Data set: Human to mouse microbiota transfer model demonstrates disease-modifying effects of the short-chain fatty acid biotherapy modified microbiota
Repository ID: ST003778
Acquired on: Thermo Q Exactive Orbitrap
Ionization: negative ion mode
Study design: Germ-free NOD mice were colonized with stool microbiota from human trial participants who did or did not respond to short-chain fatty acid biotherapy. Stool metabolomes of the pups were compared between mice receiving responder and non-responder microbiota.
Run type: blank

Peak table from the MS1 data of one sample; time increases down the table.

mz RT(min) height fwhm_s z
496.3039 28.33 9.8e4 35 -
92.0252 28.33 9.2e4 14 -
133.0517 28.33 7.8e4 10 -
225.1518 28.33 6.8e4 39 -
130.0409 28.33 6.5e4 10 -
165.0192 28.33 6.4e4 22 -
138.0671 28.33 5.6e4 10 -
397.2259 28.33 5.1e4 42 -
96.9598 28.34 1.7e5 17 -
148.0514 28.34 8.7e4 10 -
121.0517 28.34 5.2e4 7 -
164.0715 28.34 5.1e4 13 -
95.0250 28.34 3.7e4 8 -
845.4587 28.36 1.0e5 23 -
129.0192 28.36 5.6e4 10 -
150.0670 28.36 5.4e4 18 -
297.1527 28.36 4.9e4 20 -
145.0514 28.37 1.6e5 9 -
216.8301 28.37 7.1e4 23 -
147.0670 28.37 4.8e4 7 -
114.9402 28.37 4.2e4 14 -
87.8554 28.37 4.1e4 39 -
417.9754 28.39 6.2e4 6 -
144.0454 28.39 4.7e4 10 -
783.4581 28.40 1.1e5 45 -
738.5121 28.40 6.8e4 32 -
138.0559 28.40 5.9e4 17 -
128.0716 28.40 4.8e4 38 -
283.2519 28.40 3.8e4 7 -
715.4717 28.42 1.6e5 31 -
102.0558 28.42 6.9e4 68 -
805.4398 28.42 6.7e4 29 -
289.1597 28.42 5.8e4 28 -
163.0511 28.42 5.5e4 39 -
261.1497 28.42 4.9e4 8 -
185.0820 28.42 4.9e4 17 -
225.1840 28.42 4.5e4 27 -
92.0652 28.42 3.9e4 13 -
271.0609 28.43 8.0e4 49 -
207.1389 28.43 5.5e4 16 -
